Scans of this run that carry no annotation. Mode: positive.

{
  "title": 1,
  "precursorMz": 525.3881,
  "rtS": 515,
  "masses": [211.1020,267.1223,313.2781,522.3609,522.6100,523.3726,523.6113,525.3868],
  "heights": [4,3,3,9,28,66,15,100]
}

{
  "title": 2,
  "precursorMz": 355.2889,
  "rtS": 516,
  "masses": [354.4158,355.2880,355.4196],
  "heights": [58,100,29]
}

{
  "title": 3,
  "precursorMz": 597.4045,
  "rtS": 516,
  "masses": [259.1187,261.1364,365.1396,574.4012,574.9020,575.4043,594.3807,594.4186,595.3646,595.4299,597.4035],
  "heights": [1,2,1,7,6,2,1,1,1,2,100]
}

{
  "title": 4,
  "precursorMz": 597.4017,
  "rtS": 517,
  "masses": [261.1332,389.2635,574.4026,574.8994,575.4113,594.3960,594.8904,595.4357,595.8786,597.4047],
  "heights": [2,2,10,6,1,1,1,3,1,100]
}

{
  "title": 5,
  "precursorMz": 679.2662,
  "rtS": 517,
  "masses": [337.1117,338.1135,365.1436,366.1457,536.5518,537.5555,641.4559,641.9528,642.4567,642.9498,675.5167,675.9685,676.5197,677.4597],
  "heights": [44,9,100,20,25,11,4,16,10,4,5,4,10,33]
}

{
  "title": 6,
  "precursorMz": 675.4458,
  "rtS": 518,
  "masses": [337.1116,365.1437,366.1480,536.5481,537.5554,640.4390,641.4520,641.9503,642.4542,649.4315,649.9305,672.4961,673.4385,673.4985],
  "heights": [48,100,12,24,7,5,36,26,14,5,6,6,7,16]
}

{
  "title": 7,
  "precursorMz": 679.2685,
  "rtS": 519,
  "masses": [337.1116,338.1147,365.1441,366.1472,536.5517,537.4969,537.5549,641.9487,642.4492,675.5118,676.5160,677.3907,677.4620],
  "heights": [49,9,100,21,31,6,10,8,5,5,8,4,41]
}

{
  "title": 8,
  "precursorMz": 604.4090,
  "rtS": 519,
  "masses": [101.0608,261.1154,365.1433,366.1418,428.2379,601.3406,601.4363,602.4271,604.4124],
  "heights": [3,7,14,3,2,2,9,3,100]
}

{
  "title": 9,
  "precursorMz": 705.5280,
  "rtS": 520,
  "masses": [184.0769,185.0829,365.1440,366.1463,703.4782,705.5264],
  "heights": [100,6,20,6,4,32]
}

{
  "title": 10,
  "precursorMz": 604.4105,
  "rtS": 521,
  "masses": [101.0609,261.1145,337.1070,365.1457,366.1458,428.7464,601.3658,601.4501,602.4185,602.4653,602.9037,604.4113],
  "heights": [3,2,3,11,3,1,2,6,2,2,2,100]
}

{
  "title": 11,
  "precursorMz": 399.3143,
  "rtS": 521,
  "masses": [109.1018,261.1128,397.3076,399.3174],
  "heights": [17,5,6,100]
}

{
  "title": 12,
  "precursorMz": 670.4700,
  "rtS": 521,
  "masses": [117.0926,365.1419,640.4380,640.9468,641.4446,667.2690,667.4141,667.4605,667.5220,667.9024,668.3928,668.4738,668.7536,670.4716],
  "heights": [2,1,3,2,1,1,3,2,4,2,1,2,1,100]
}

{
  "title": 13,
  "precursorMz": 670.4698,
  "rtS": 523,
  "masses": [175.1380,640.4490,640.9412,667.4174,667.4626,667.5162,667.8923,668.4137,668.4578,668.5332,668.7519,668.9529,670.4696],
  "heights": [1,1,1,1,1,1,1,1,1,1,1,1,100]
}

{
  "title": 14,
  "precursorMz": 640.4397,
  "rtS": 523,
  "masses": [115.0763,325.2064,337.1114,390.8631,554.3917,563.3913,590.3929,590.8975,604.4027,637.4271,638.4194,638.4701,638.9010,640.4402],
  "heights": [2,1,3,1,1,1,2,2,1,2,2,1,1,100]
}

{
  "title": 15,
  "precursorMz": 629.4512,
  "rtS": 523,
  "masses": [115.0769,603.4203,626.0575,626.4228,626.9275,627.4271,627.9307],
  "heights": [9,6,4,100,68,44,16]
}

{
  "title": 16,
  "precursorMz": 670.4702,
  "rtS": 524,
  "masses": [117.0931,175.1349,233.1782,389.2599,667.4090,667.4506,667.4899,668.7487,670.4702],
  "heights": [1,1,1,1,1,1,1,1,100]
}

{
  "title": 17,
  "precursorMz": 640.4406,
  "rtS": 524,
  "masses": [115.0775,305.1607,325.2046,337.1113,554.3786,590.3908,590.9070,604.4142,604.9145,637.4164,637.5031,637.9176,638.4252,640.4398],
  "heights": [1,1,3,4,2,3,2,3,3,3,3,1,3,100]
}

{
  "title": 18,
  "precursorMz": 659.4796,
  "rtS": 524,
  "masses": [117.0933,175.1358,233.1778,313.2058,331.2126,389.2574,447.2986,505.3440,563.3888,621.4247,626.4247,656.4493,656.9550,657.4876],
  "heights": [100,48,20,26,14,36,39,51,32,21,21,42,26,49]
}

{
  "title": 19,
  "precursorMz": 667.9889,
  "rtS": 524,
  "masses": [117.0917,175.1352,186.1254,371.2471,389.2586,447.3022,505.3477,563.3953,621.4207,634.9469,664.4896,664.9509,665.4482,666.4424],
  "heights": [49,59,46,29,73,83,44,30,34,28,29,33,100,69]
}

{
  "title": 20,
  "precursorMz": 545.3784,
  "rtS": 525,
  "masses": [233.0834,337.1122,338.1205,542.4179,543.3776,543.4356,545.3773],
  "heights": [2,32,5,2,4,15,100]
}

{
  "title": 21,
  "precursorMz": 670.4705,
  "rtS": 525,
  "masses": [117.0926,175.1353,447.3016,668.7534,670.4708],
  "heights": [1,1,1,1,100]
}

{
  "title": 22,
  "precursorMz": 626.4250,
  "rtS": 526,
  "masses": [541.0200,559.0305,603.4236,603.9241,604.4255,622.0413,623.0444,623.4268,624.0450,626.4240],
  "heights": [6,3,7,4,3,4,62,3,16,100]
}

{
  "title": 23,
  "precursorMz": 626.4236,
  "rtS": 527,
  "masses": [479.0005,541.0175,603.4269,603.9257,622.0386,623.0466,624.0484,626.4254],
  "heights": [3,6,6,5,3,56,13,100]
}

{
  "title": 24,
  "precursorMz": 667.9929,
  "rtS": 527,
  "masses": [117.0924,157.1049,175.1342,186.1307,313.2065,389.2551,447.3028,505.3423,563.3859,621.4277,622.4417,664.4581,665.4365],
  "heights": [71,35,42,29,33,64,100,48,52,50,26,22,26]
}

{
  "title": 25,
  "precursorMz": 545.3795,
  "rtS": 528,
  "masses": [233.0821,337.0562,337.1106,338.1140,475.3261,524.8602,543.3837,543.4348,545.3774],
  "heights": [9,3,32,5,3,3,3,15,100]
}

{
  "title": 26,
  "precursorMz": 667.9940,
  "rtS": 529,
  "masses": [117.0926,157.1069,175.1371,186.1280,233.1814,255.1628,389.2585,407.2151,447.3029,505.3444,563.3835,621.4277,665.4573,665.5132],
  "heights": [79,44,63,39,43,36,100,35,81,71,52,67,35,44]
}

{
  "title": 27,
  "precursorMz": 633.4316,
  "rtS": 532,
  "masses": [90.9782,101.0619,158.9677,226.9564,608.7339,630.4299,631.3567,631.4336,631.4869,633.4332],
  "heights": [2,2,3,8,2,4,2,11,33,100]
}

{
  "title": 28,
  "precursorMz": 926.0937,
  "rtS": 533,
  "masses": [199.1742,227.2045,859.5388,860.5629,922.0263,922.6016,923.0303,923.1033,923.5163,923.5899,923.6822,924.1142,924.5775,926.0951],
  "heights": [2,7,2,2,5,8,5,9,2,5,15,2,3,100]
}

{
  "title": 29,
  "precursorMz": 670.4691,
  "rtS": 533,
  "masses": [117.0940,447.2985,459.3342,505.3341,619.4174,619.9194,633.4285,667.0945,667.4344,667.5141,667.9681,668.4629,668.9516,670.4688],
  "heights": [1,1,1,1,1,1,1,1,2,1,1,1,1,100]
}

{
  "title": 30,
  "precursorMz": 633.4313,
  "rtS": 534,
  "masses": [101.0610,158.9679,226.9569,337.1080,608.3945,608.7355,630.4175,630.4698,630.9285,631.4415,631.4843,633.4323],
  "heights": [5,2,4,1,2,1,3,2,3,9,12,100]
}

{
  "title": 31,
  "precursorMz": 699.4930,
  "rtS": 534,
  "masses": [164.0092,184.0757,226.9559,233.1787,459.3336,559.4811,669.4655,669.9615,670.4709,696.4536,696.7773,697.4735,697.9719,699.4924],
  "heights": [2,12,2,1,1,1,3,1,2,4,1,2,2,100]
}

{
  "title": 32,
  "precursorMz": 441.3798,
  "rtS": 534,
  "masses": [109.1038,135.1191,233.0817,235.1701,287.2457,438.3502,438.5129,439.5155,441.3810],
  "heights": [10,8,8,10,7,8,15,14,100]
}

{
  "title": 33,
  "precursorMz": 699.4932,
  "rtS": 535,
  "masses": [164.0103,175.1359,184.0763,226.9557,311.2952,349.1881,459.3359,505.3421,669.4597,696.4492,696.9717,697.4738,697.9784,699.4918],
  "heights": [1,1,6,1,1,1,1,1,1,2,1,1,1,100]
}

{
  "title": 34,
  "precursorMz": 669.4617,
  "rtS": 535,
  "masses": [365.1391,445.2827,503.3311,619.4207,633.4473,633.9346,666.4459,666.5045,666.7610,667.0967,667.2136,667.4331,667.7621,669.4623],
  "heights": [1,1,1,1,1,1,1,1,2,5,1,4,2,100]
}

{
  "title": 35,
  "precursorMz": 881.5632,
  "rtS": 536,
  "masses": [89.0618,227.2030,228.2092,525.2957,815.5229,816.0358,816.5203,877.6379,878.5823,878.6371,879.0779,879.5891,879.6569,881.5649],
  "heights": [1,7,2,1,2,1,1,3,12,6,12,6,10,100]
}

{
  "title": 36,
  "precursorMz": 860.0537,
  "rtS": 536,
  "masses": [89.0600,199.1716,227.2041,228.2073,286.9995,791.5400,793.5117,794.5251,856.5654,857.0626,857.5660,858.0696,858.5529,860.0536],
  "heights": [1,1,9,1,2,1,1,1,15,12,11,2,2,100]
}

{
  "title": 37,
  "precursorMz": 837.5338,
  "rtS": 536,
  "masses": [226.9538,227.2060,283.0293,467.3190,574.5282,575.5222,833.6086,834.0339,834.4606,834.5551,835.0535,835.5615,835.6276,837.5372],
  "heights": [2,5,2,1,3,1,3,1,1,18,18,10,17,100]
}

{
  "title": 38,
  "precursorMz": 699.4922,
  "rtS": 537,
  "masses": [117.0924,184.0760,389.2574,447.2988,699.4918],
  "heights": [1,2,1,1,100]
}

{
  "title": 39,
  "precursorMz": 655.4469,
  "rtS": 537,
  "masses": [115.0758,337.1114,338.1123,339.1159,632.4485,632.9448,633.4510,652.0804,652.4172,652.7522,653.0844,653.4456,653.9416,655.4468],
  "heights": [2,18,21,4,5,3,1,4,6,2,1,3,3,100]
}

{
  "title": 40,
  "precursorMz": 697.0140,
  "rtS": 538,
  "masses": [117.0926,157.1132,175.1357,233.1787,311.2970,389.2571,447.3020,505.3477,563.3854,621.4271,679.4763,693.4816,694.4739,695.4970],
  "heights": [100,36,94,58,41,68,70,68,66,49,31,30,27,40]
}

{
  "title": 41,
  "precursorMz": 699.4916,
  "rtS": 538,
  "masses": [117.0922,175.1364,184.0768,389.2577,447.3007,505.3456,699.4922],
  "heights": [1,1,1,1,1,1,100]
}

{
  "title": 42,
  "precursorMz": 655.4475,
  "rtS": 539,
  "masses": [311.3000,337.1111,338.1139,339.1187,603.4229,632.4423,632.9443,633.4475,652.0872,652.4276,652.7554,653.4514,653.9395,655.4469],
  "heights": [2,14,16,3,1,5,3,3,2,3,1,4,1,100]
}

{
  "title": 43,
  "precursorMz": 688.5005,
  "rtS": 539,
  "masses": [117.0925,157.1050,175.1363,313.2077,331.2150,389.2568,447.3033,505.3426,563.3855,621.4291,655.4426,679.4726,686.4664,686.9655],
  "heights": [93,38,69,52,41,91,100,85,85,68,65,55,63,41]
}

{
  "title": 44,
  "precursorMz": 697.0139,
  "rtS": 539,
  "masses": [117.0936,157.1054,175.1349,186.1282,313.2079,331.2151,389.2578,447.3010,505.3440,563.3873,621.4285,679.4799,693.4708,694.4719],
  "heights": [77,34,55,30,33,41,75,100,70,49,40,44,50,33]
}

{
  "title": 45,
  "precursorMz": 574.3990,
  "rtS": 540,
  "masses": [261.1152,322.8658,337.1117,338.1098,365.1429,366.1490,553.3981,571.4307,572.4351,574.4011],
  "heights": [14,2,30,4,11,2,2,18,7,100]
}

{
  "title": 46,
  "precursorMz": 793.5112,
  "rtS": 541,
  "masses": [227.2064,789.5834,790.5248,790.5908,791.0237,791.5258,791.5999,793.5096],
  "heights": [9,6,48,9,40,25,23,100]
}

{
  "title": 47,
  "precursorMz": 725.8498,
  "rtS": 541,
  "masses": [117.0922,227.2072,337.1076,467.3140,542.4978,621.4393,666.4918,699.5060,699.9995,706.1653,722.4822,723.4274,723.4963,725.8489],
  "heights": [2,3,2,3,2,2,3,2,2,2,3,2,2,100]
}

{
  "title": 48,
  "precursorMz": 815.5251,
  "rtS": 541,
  "masses": [226.9538,227.2056,552.5463,553.5547,812.5355,813.0396,813.5397,815.5236],
  "heights": [4,11,9,3,59,55,28,100]
}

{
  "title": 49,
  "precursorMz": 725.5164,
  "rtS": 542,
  "masses": [117.0920,409.2745,438.3002,496.3353,542.5020,583.4000,621.4222,666.5032,679.4706,699.4995,700.0051,722.4894,723.4897,725.5141],
  "heights": [3,2,3,3,4,3,2,2,3,4,3,5,6,100]
}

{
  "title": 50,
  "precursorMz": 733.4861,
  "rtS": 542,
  "masses": [698.4810,698.9819,699.4924,699.9948,700.4944,700.9955,707.4811,731.5080],
  "heights": [7,6,100,82,53,15,6,5]
}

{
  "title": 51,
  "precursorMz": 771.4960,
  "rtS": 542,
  "masses": [226.9538,227.2047,357.2861,358.2844,699.4896,699.9979,700.4959,700.9900,735.5079,768.5110,769.0103,769.5118,771.4973],
  "heights": [6,7,5,5,3,6,5,3,3,63,62,41,100]
}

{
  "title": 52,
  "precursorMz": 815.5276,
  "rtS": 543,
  "masses": [184.0778,227.2048,552.5422,812.5375,813.0406,813.5403,815.5247],
  "heights": [4,7,13,100,96,45,94]
}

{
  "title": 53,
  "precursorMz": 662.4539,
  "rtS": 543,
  "masses": [101.0611,337.1100,500.8214,658.9404,659.3620,659.4483,659.5219,659.7746,660.4180,660.4706,660.5256,662.4536],
  "heights": [5,2,3,7,2,10,12,2,4,4,5,100]
}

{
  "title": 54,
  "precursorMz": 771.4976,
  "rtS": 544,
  "masses": [226.9556,227.2055,699.9993,700.4912,736.0013,768.5106,769.0120,769.5145,771.4966],
  "heights": [9,6,5,4,4,93,74,48,100]
}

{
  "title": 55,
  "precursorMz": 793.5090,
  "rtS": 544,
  "masses": [227.2074,789.5815,790.4348,790.5241,791.0252,791.5274,791.6009,793.5090],
  "heights": [8,4,5,100,94,59,27,90]
}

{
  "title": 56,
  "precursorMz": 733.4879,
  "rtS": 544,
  "masses": [698.4861,698.9871,699.4929,699.9926,700.4950,700.9968,702.4669,707.9813,729.5099,730.0248,730.5071,731.4648,731.5333,731.9810],
  "heights": [26,14,100,79,41,13,8,5,5,7,8,6,5,5]
}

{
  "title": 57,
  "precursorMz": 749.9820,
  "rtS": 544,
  "masses": [227.2048,725.5159,725.8505,726.1835,726.5227,746.4979,746.9993,747.5004,747.5734,748.0028,749.9841],
  "heights": [6,22,26,20,8,100,93,66,40,19,91]
}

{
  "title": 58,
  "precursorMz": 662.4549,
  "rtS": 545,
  "masses": [101.0607,226.9587,365.1368,460.8213,550.7884,658.9442,659.4515,659.5181,659.9430,660.4558,660.5292,662.4550],
  "heights": [3,1,1,2,1,7,8,9,2,2,3,100]
}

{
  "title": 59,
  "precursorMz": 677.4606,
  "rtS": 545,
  "masses": [337.1113,338.1168,365.1429,366.1451,367.1498,536.5473,537.4973,538.4995,675.4492,677.4610],
  "heights": [51,7,100,18,4,5,10,5,5,77]
}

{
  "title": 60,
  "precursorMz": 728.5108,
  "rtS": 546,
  "masses": [698.4810,699.4890,724.9860,725.5108,725.8486,725.9901,726.1838,726.5163,726.8516,728.5154],
  "heights": [4,8,22,90,100,5,65,35,14,75]
}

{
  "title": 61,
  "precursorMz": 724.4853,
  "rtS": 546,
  "masses": [117.0929,227.2058,409.2791,438.2930,467.3200,467.8192,496.3391,666.4982,679.4702,721.5119,721.9799,722.5048,722.9725,724.4816],
  "heights": [7,5,5,8,6,5,5,5,5,9,5,7,5,100]
}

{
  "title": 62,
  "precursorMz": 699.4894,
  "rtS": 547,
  "masses": [115.0765,184.0773,226.9547,389.2573,445.2949,503.3397,537.5068,648.9386,662.9561,696.4708,696.9699,697.4724,697.9778,699.4908],
  "heights": [1,2,2,1,1,1,1,1,1,1,1,2,2,100]
}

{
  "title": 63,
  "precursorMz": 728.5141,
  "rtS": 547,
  "masses": [724.9838,725.5104,725.8480,725.9893,726.1802,726.5157,726.8534,728.5141],
  "heights": [9,39,47,3,32,16,7,100]
}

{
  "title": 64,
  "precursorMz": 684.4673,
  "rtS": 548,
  "masses": [115.0771,329.1972,338.1118,365.1415,366.1462,367.1485,387.2536,661.4682,661.9739,680.4554,680.9555,681.4604,681.9620,684.4682],
  "heights": [3,1,2,2,3,2,1,3,2,2,12,11,4,100]
}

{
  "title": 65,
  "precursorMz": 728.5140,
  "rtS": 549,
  "masses": [724.9821,725.5117,725.8478,725.9834,726.1830,726.5170,726.8503,728.5140],
  "heights": [4,19,23,1,16,7,2,100]
}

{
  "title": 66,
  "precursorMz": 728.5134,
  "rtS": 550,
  "masses": [175.1351,389.2608,447.2999,505.3459,724.9827,725.5115,725.8469,725.9979,726.1816,726.5150,726.8499,728.5131],
  "heights": [1,1,1,1,2,11,13,1,9,5,2,100]
}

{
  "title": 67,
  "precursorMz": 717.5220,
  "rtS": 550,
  "masses": [117.0921,175.1354,313.2022,331.2163,371.2476,389.2575,447.3006,505.3414,563.3862,621.4290,679.4741,680.4617,684.4650,684.9683],
  "heights": [90,76,34,31,31,80,100,72,55,47,42,35,59,44]
}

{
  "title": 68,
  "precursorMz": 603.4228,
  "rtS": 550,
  "masses": [158.9670,226.9579,261.1131,337.1111,365.1391,366.1510,600.4166,601.3678,601.4297,601.4756,603.4207],
  "heights": [1,1,2,2,3,1,2,3,8,14,100]
}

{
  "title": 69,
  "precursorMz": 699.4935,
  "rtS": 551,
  "masses": [157.1071,158.9654,164.0089,184.0760,226.9578,365.1440,696.4516,697.4760,697.9727,699.4905],
  "heights": [2,2,6,12,8,2,4,16,10,100]
}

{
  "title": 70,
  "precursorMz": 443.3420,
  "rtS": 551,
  "masses": [233.0899,337.1113,441.3274,443.3432],
  "heights": [4,4,6,100]
}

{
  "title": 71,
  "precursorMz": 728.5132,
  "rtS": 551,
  "masses": [117.0923,389.2584,447.3029,505.3426,563.3864,724.9825,725.5115,725.8474,726.1814,726.5164,726.8515,728.5131],
  "heights": [1,1,1,1,1,1,8,9,6,3,1,100]
}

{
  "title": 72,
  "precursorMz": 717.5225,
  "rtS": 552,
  "masses": [117.0925,157.1068,175.1356,233.1787,331.2144,371.2481,389.2581,447.2995,448.3043,505.3434,563.3887,621.4297,679.4716,680.4690],
  "heights": [86,37,73,45,43,35,90,100,45,100,68,66,61,43]
}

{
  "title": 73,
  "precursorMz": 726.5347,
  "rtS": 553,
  "masses": [117.0925,157.1059,175.1357,186.1279,233.1776,331.2135,389.2570,447.3005,505.3432,563.3861,621.4286,679.4715,724.4815,724.9818],
  "heights": [35,18,27,18,18,18,35,45,40,36,29,26,100,82]
}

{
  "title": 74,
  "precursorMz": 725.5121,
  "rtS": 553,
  "masses": [117.0926,157.1059,175.1359,186.1271,233.1787,313.2039,389.2587,447.3014,448.3033,505.3448,563.3858,621.4310,679.4728,725.5123],
  "heights": [10,5,7,8,5,4,10,15,4,14,9,9,7,100]
}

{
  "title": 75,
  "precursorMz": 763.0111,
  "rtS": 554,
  "masses": [727.5079,728.5132,729.0145,729.5159,730.0173],
  "heights": [5,100,70,32,12]
}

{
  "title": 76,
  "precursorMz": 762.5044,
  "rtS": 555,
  "masses": [727.5065,728.0073,728.5129,729.0164,729.5151,730.0205],
  "heights": [10,9,100,81,43,16]
}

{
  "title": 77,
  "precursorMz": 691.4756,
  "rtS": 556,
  "masses": [101.0619,216.9252,226.9561,550.5688,551.5750,658.4385,658.9347,659.4355,661.4744,688.4585,688.5128,689.4747,691.4757],
  "heights": [3,4,4,6,2,4,3,2,3,3,2,5,100]
}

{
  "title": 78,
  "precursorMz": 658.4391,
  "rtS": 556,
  "masses": [90.9802,626.4502,655.4537,655.9598,656.4525,658.4396],
  "heights": [4,5,9,14,10,100]
}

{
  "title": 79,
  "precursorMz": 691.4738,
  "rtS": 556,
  "masses": [101.0613,158.9662,216.9251,226.9540,550.5604,551.5743,658.4388,659.4174,687.9714,688.4192,688.4689,688.9656,689.4810,691.4753],
  "heights": [4,1,1,4,5,2,1,1,2,1,3,1,4,100]
}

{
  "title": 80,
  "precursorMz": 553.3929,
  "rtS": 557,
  "masses": [158.9657,550.3679,550.6349,551.3356,551.6473,553.3931],
  "heights": [4,3,10,4,7,100]
}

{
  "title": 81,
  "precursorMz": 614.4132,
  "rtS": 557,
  "masses": [240.9251,362.8681,611.4421,611.9320,612.7319,614.4107],
  "heights": [5,5,13,7,5,100]
}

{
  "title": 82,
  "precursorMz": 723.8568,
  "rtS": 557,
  "masses": [115.0761,117.0934,157.1063,175.1354,331.2164,389.2570,409.2775,438.2942,447.3009,505.3413,563.3876,621.4333,679.4713,721.5146],
  "heights": [56,60,52,59,59,76,47,46,100,83,82,74,58,54]
}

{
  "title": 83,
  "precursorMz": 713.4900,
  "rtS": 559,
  "masses": [115.0766,117.0924,175.1351,389.2574,409.2748,447.2992,467.3192,496.3412,505.3439,563.3903,679.4711,690.4814,709.9782,713.4890],
  "heights": [5,3,4,3,2,3,3,2,4,4,3,3,2,100]
}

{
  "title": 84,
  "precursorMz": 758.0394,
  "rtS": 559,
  "masses": [117.0918,186.1279,389.2570,447.3032,563.3875,727.5045,728.0071,728.5115,729.0143,729.5152,754.5173,755.5246,756.5253,758.0370],
  "heights": [1,1,1,1,1,3,3,6,4,1,2,2,2,100]
}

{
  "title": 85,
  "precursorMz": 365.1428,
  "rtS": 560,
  "masses": [90.9774,158.9658,184.8921,226.9569,243.1055,300.8864,365.1421],
  "heights": [25,25,5,15,7,10,100]
}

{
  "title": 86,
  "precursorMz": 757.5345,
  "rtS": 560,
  "masses": [117.0919,175.1391,389.2593,447.3011,505.3448,621.4337,754.0023,754.5147,757.5350],
  "heights": [1,1,1,1,1,1,1,1,100]
}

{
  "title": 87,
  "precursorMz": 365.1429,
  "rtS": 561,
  "masses": [90.9787,158.9658,163.0774,184.8954,226.9564,243.1029,300.8897,365.1424],
  "heights": [39,28,4,5,11,4,6,100]
}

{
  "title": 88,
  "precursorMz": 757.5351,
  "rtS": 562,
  "masses": [389.2581,447.3013,505.3447,563.3852,621.4318,679.4730,754.5126,757.5344],
  "heights": [1,1,1,1,1,1,1,100]
}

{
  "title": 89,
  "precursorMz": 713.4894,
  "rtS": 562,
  "masses": [108.0877,389.2578,409.2764,438.2966,447.2996,467.3174,525.3623,563.3867,690.4874,690.9859,691.4795,709.9734,710.4805,713.4892],
  "heights": [1,1,1,1,1,1,1,1,3,3,1,2,1,100]
}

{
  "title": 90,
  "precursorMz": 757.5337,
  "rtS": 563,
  "masses": [117.0931,389.2548,447.3013,505.3428,563.3885,621.4326,757.5344],
  "heights": [1,1,1,1,1,1,100]
}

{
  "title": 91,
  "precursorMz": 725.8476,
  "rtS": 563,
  "masses": [380.2514,389.2592,409.2717,438.2968,447.3004,467.3177,496.3362,525.3647,554.3829,563.3876,583.4053,621.4252,679.4745,725.8473],
  "heights": [1,1,2,2,1,2,2,1,1,1,1,1,1,100]
}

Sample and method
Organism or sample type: Homo sapiens
Acquired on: impact
Sample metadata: method: C18 RP-UHPLC, positive mode, Bruker Maxis Impact; material: Stool
Project: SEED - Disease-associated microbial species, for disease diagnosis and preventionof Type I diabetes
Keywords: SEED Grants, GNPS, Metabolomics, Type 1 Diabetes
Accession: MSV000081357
